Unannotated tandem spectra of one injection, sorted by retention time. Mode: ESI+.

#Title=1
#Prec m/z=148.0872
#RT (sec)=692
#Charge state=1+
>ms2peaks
[123.9648:10000];
[148.0873:5098];
[124.0155:3066];
[64.9282:3030];
[92.0189:748];
[109.8804:352];
[51.9472:317]
END

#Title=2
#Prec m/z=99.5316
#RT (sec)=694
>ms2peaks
[57.0456:10000];
[58.0297:323];
[83.0135:266];
[59.0613:253]
END

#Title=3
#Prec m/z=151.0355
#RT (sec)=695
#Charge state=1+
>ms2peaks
[97.0101:10000];
[88.0049:6460];
[87.0047:2603];
[111.0207:1324];
[133.9747:1254];
[106.0154:1161];
[115.9645:1026];
[78.9994:817];
[138.9802:655];
[96.0098:596]
END

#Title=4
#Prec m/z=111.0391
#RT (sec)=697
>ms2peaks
[87.0046:10000];
[97.0099:3643];
[96.0098:2637];
[88.0046:1993];
[72.9377:489];
[98.0081:410];
[56.9450:403];
[70.0658:316]
END

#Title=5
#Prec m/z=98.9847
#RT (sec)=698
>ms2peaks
[57.0455:10000];
[98.9845:9180];
[58.0295:264];
[56.0502:232]
END

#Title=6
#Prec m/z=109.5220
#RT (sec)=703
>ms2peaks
[87.0045:10000];
[96.0097:3196];
[77.9991:374];
[74.9982:360];
[86.0067:349];
[98.0139:254];
[72.9377:253];
[84.0033:221];
[95.0121:220];
[90.9480:203]
END

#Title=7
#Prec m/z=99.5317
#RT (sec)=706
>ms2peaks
[57.0456:10000];
[59.0611:277];
[58.0295:242]
END

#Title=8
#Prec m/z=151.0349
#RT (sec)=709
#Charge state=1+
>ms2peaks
[97.0101:10000];
[88.0048:6089];
[87.0047:1827];
[111.0205:1521];
[106.0152:1378];
[115.9644:982];
[133.9747:978];
[138.9801:809];
[78.9995:505];
[116.9721:394]
END

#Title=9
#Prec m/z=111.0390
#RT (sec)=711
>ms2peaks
[87.0045:10000];
[97.0099:4548];
[96.0099:3545];
[88.0047:1957];
[106.0153:1635];
[98.0077:1565];
[89.0024:468];
[77.8794:357];
[63.0864:318]
END

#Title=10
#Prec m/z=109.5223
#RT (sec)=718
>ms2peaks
[87.0047:10000];
[96.0100:3267];
[86.0072:623];
[77.9993:372];
[72.9379:350];
[74.9984:348];
[84.0037:212]
END

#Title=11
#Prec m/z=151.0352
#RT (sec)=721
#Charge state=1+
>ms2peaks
[97.0101:10000];
[88.0049:6284];
[111.0207:1735];
[106.0153:1107];
[87.0047:1091];
[115.9645:945];
[133.9750:941];
[138.9801:881];
[78.9995:582];
[116.9724:343]
END

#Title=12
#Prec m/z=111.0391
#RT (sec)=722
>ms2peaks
[87.0046:10000];
[97.0098:7900];
[98.0075:4436];
[88.0047:3391];
[96.0098:3245];
[89.0023:719];
[99.9580:520]
END

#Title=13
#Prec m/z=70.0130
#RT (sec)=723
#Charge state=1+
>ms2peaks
[57.2827:10000];
[52.6020:9034]
END

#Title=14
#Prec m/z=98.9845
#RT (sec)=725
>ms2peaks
[57.0456:10000];
[98.9847:8599];
[58.0296:414];
[56.0504:201]
END

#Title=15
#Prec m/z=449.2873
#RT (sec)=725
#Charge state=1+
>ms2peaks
[409.1622:10000];
[449.2877:6924]
END

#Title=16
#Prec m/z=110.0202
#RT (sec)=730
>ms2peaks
[87.0044:10000];
[97.0098:3523];
[96.0096:2961];
[88.0046:2461];
[74.9981:634];
[84.0034:337];
[72.9375:308];
[77.9991:250]
END

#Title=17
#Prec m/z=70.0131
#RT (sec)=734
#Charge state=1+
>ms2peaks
[69.0457:10000];
[70.0661:4492];
[70.0297:2983];
[70.0409:1748];
[70.0490:809]
END

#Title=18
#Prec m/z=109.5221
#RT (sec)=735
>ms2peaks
[87.0046:10000];
[96.0099:3269];
[86.0070:748];
[74.9983:372];
[84.0035:327];
[72.9378:326];
[98.0141:271];
[77.9993:270]
END

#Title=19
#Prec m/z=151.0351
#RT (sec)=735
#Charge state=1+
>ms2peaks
[97.0101:10000];
[88.0049:6304];
[111.0207:1656];
[106.0153:1166];
[115.9644:1007];
[87.0047:984];
[133.9749:925];
[138.9801:807];
[78.9995:630];
[116.9722:361]
END

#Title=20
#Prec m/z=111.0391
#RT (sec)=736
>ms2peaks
[97.0100:10000];
[87.0046:7959];
[88.0050:4548];
[98.0077:3276];
[96.0099:2546];
[89.0023:1401];
[106.0154:1292]
END

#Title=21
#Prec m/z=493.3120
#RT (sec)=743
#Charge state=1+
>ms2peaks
[493.3129:10000];
[184.0731:1382];
[104.1071:281];
[86.0972:101]
END

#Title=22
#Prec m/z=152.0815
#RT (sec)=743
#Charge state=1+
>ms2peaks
[97.0098:10000];
[88.0046:6943];
[98.0075:3616];
[89.0023:2229];
[111.0203:1621];
[106.0150:1339];
[115.9641:1049];
[133.9745:1030];
[100.0144:972];
[138.9798:842]
END

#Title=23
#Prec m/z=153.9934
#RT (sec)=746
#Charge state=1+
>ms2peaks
[99.0066:10000];
[131.9746:9189];
[113.9640:8086];
[72.9379:5464];
[90.0012:5044];
[90.9483:4395];
[100.0063:2493];
[71.9411:1368];
[113.0463:1344];
[91.0013:1236]
END

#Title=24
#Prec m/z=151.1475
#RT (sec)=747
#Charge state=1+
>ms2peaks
[97.0097:10000];
[88.0045:7007];
[111.0202:1776];
[106.0148:1245];
[115.9640:1198];
[133.9743:1002];
[138.9795:887];
[78.9991:775];
[87.0043:472];
[116.9720:365]
END

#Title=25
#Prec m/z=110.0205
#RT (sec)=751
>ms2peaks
[87.0047:10000];
[97.0102:6055];
[88.0049:3853];
[96.0099:3440];
[74.9984:617];
[84.0038:513];
[98.0138:498];
[77.9993:420];
[106.0153:379];
[75.9610:228]
END

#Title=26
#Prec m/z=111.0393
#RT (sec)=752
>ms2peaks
[97.0101:10000];
[87.0048:6001];
[88.0049:4617];
[98.0079:2739];
[89.0023:1232];
[92.0855:1210];
[96.0099:986];
[55.0549:565];
[88.9381:533]
END

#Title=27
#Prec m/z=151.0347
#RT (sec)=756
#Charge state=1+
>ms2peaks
[97.0099:10000];
[88.0047:7280];
[111.0205:1866];
[106.0152:1343];
[133.9746:1141];
[115.9643:953];
[138.9799:870];
[78.9993:835];
[87.0046:645];
[116.9721:441]
END

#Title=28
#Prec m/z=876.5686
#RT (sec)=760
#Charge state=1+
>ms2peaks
[146.9818:10000];
[625.5154:4119];
[86.0968:3250];
[603.5330:2527];
[626.5171:677];
[749.5023:461];
[95.0865:428];
[697.1306:363];
[383.8507:339];
[84.8852:312]
END

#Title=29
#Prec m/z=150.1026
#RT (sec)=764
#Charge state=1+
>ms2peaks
[87.0047:10000];
[150.1025:3562];
[67.9356:3049];
[96.0098:2460];
[98.0140:1309];
[131.9742:1122];
[112.9670:761];
[144.9823:756];
[123.0556:604];
[110.0602:581]
END

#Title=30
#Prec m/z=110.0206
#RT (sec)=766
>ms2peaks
[97.0100:10000];
[87.0047:9922];
[88.0049:4658];
[96.0099:3218];
[74.9982:1941];
[84.0036:528];
[65.0074:405]
END

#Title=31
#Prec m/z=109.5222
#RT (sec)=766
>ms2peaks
[87.0046:10000];
[96.0099:2323];
[74.9983:1088];
[84.0035:939];
[98.0142:564];
[86.0070:395];
[71.9408:278]
END

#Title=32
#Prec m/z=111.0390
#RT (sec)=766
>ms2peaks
[97.0099:10000];
[88.0048:6201];
[98.0080:4529];
[87.0047:3782];
[89.0026:3394];
[96.0097:851];
[106.0153:745];
[100.8613:556]
END

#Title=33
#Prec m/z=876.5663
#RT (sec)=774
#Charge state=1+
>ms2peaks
[146.9815:10000];
[625.5129:5845];
[86.0969:3599];
[603.5367:2852];
[626.5191:728];
[749.5099:617];
[160.9565:431];
[668.6188:399];
[547.1008:385];
[105.0600:364]
END

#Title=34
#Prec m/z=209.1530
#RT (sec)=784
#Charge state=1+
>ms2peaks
[209.1532:10000];
[84.9601:2310];
[168.0763:1776];
[102.9706:620];
[143.9966:472];
[150.0660:423];
[117.9595:264];
[125.9863:163];
[120.9810:121];
[135.9697:120]
END

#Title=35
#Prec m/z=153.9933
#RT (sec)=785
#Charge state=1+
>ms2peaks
[98.0077:10000];
[89.0025:6626];
[99.0065:2593];
[90.0012:1854];
[112.0184:1433];
[107.0129:1361];
[101.0117:1339];
[117.9598:965];
[135.9701:911];
[140.9754:909]
END

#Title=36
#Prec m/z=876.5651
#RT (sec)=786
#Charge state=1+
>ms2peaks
[146.9816:10000];
[625.5164:4324];
[86.0970:3013];
[603.5324:1473];
[626.5155:1462];
[749.5042:602];
[604.5355:457];
[95.0863:414];
[494.9260:408];
[130.9334:377]
END

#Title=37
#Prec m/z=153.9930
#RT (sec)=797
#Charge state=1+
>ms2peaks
[98.0076:10000];
[89.0024:5835];
[99.0063:2651];
[90.0012:1910];
[112.0183:1675];
[107.0128:1377];
[101.0116:1367];
[117.9596:1132];
[135.9700:861];
[140.9754:835]
END

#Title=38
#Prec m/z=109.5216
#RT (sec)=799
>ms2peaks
[87.0041:10000];
[96.0092:3484];
[74.9979:2332];
[84.0031:1704];
[98.0135:1655];
[71.9406:661];
[86.0065:592];
[69.0452:336];
[65.9927:325];
[77.9989:278]
END

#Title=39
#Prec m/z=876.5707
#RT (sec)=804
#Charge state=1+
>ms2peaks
[146.9821:10000];
[625.5168:4658];
[86.0971:4526];
[603.5347:2556];
[626.5206:1426];
[67.0551:455];
[696.5757:413];
[518.9066:396];
[750.5853:389];
[244.2740:388]
END

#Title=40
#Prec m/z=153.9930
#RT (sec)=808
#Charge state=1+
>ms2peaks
[98.0077:10000];
[89.0025:5874];
[99.0063:2512];
[101.0116:1729];
[112.0182:1393];
[90.0012:1384];
[107.0129:1267];
[135.9702:1202];
[117.9598:972];
[110.0167:685]
END

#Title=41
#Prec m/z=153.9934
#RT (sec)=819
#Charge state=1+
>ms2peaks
[98.0078:10000];
[89.0026:6904];
[99.0065:2842];
[112.0184:2051];
[90.0013:1956];
[107.0131:1467];
[101.0119:1390];
[117.9599:1237];
[135.9703:1091];
[140.9755:734]
END

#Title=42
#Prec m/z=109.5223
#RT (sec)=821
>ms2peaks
[87.0046:10000];
[74.9983:3245];
[96.0099:3188];
[84.0036:2776];
[98.0140:2244];
[71.9409:1232];
[65.9930:265];
[72.9379:264];
[93.0088:257];
[69.0453:227]
END

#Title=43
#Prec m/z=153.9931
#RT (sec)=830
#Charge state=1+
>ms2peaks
[98.0077:10000];
[89.0025:6523];
[99.0063:2593];
[112.0183:2017];
[101.0116:1611];
[90.0011:1536];
[107.0128:1393];
[135.9701:1102];
[117.9597:1037];
[140.9756:710]
END

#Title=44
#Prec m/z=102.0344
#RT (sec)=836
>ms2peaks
[60.0453:10000];
[59.0613:5381];
[61.0405:1246];
[61.0486:498]
END

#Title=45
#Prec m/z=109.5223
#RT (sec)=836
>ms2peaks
[87.0045:10000];
[74.9983:3359];
[96.0097:2781];
[84.0036:2429];
[98.0141:1957];
[71.9410:1470];
[86.0070:441];
[69.0456:391];
[77.9994:217]
END

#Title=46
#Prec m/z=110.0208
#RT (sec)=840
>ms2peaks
[97.0101:10000];
[88.0048:6606];
[87.0046:4968];
[96.0097:2382];
[106.0152:629];
[71.9414:543]
END

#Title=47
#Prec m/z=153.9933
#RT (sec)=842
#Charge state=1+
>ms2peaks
[98.0076:10000];
[89.0025:6416];
[99.0063:2336];
[112.0183:1829];
[90.0012:1770];
[101.0116:1608];
[107.0129:1483];
[135.9700:1057];
[117.9597:963];
[140.9754:789]
END

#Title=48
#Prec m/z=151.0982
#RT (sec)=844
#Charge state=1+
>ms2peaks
[97.0104:10000];
[88.0051:7607];
[111.0210:2081];
[133.9753:1108];
[106.0156:1078];
[115.9648:1052];
[138.9806:923];
[78.9997:696];
[116.9727:439]
END

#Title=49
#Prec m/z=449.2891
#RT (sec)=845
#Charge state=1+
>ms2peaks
[449.2892:10000];
[184.0743:1004];
[86.0974:299];
[167.0372:192];
[217.0593:184];
[343.8478:184];
[79.0139:184]
END

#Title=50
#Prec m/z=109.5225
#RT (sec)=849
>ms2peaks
[87.0047:10000];
[96.0100:3784];
[84.0037:2979];
[74.9985:2805];
[98.0142:2534];
[71.9412:1235];
[69.0457:950];
[65.9933:424];
[77.9996:395];
[82.0660:325]
END

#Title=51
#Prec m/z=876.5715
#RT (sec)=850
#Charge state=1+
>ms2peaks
[146.9821:10000];
[86.0973:4324];
[625.5198:3896];
[603.5305:1790];
[749.5084:578];
[111.1182:493];
[776.6625:438];
[323.2050:409];
[111.1265:379];
[140.0202:374]
END

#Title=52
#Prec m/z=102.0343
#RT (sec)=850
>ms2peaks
[60.0452:10000];
[59.0612:5215];
[61.0404:1051];
[61.0486:495]
END

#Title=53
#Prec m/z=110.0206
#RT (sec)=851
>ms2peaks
[97.0100:10000];
[87.0046:6025];
[88.0048:5649];
[96.0098:1174];
[106.0149:582];
[98.0142:575];
[84.0034:556];
[87.9008:515]
END

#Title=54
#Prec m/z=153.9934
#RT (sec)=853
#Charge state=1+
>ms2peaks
[98.0078:10000];
[89.0026:6123];
[99.0065:2290];
[90.0013:1893];
[112.0184:1653];
[107.0132:1342];
[101.0117:1273];
[117.9599:1092];
[135.9702:1044];
[79.9972:812]
END

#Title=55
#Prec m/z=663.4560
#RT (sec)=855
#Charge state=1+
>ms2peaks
[495.2682:10000];
[439.2090:4644];
[496.2762:1070];
[551.3314:1042];
[89.0604:966];
[383.1429:764];
[595.9273:721];
[434.3737:679];
[339.7299:621];
[217.0045:555]
END

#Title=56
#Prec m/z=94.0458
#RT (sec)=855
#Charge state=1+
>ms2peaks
[54.0347:10000];
[71.0301:8060];
[80.0353:1653];
[68.0504:1357]
END

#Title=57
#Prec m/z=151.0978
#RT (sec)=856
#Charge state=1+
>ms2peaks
[97.0102:10000];
[88.0049:5327];
[111.0207:2101];
[106.0154:1382];
[133.9750:968];
[115.9645:961];
[138.9802:779];
[78.9996:645];
[116.9724:422];
[120.0259:204]
END

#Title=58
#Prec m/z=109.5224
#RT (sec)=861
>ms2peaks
[87.0047:10000];
[74.9985:3103];
[96.0099:2717];
[98.0145:2340];
[84.0037:1659];
[71.9412:1036];
[86.0071:717];
[65.9933:422];
[69.0457:374];
[93.0093:373]
END

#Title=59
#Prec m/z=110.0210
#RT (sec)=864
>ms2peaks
[97.0104:10000];
[88.0050:5010];
[87.0047:3958];
[74.9983:858];
[96.0103:750];
[79.0892:519];
[82.8682:503]
END

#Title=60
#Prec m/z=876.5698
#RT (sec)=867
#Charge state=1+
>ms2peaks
[146.9821:10000];
[625.5135:3386];
[86.0972:2793];
[603.5342:1766];
[92.0784:995];
[184.0740:947];
[95.0864:432];
[696.7708:421];
[578.6696:418];
[614.5779:403]
END

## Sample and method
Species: Equus caballus
Sample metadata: health: equine metabolic syndrome (EMS treated group); material: blood plasma; method: dd-MS2 acquisition
Study: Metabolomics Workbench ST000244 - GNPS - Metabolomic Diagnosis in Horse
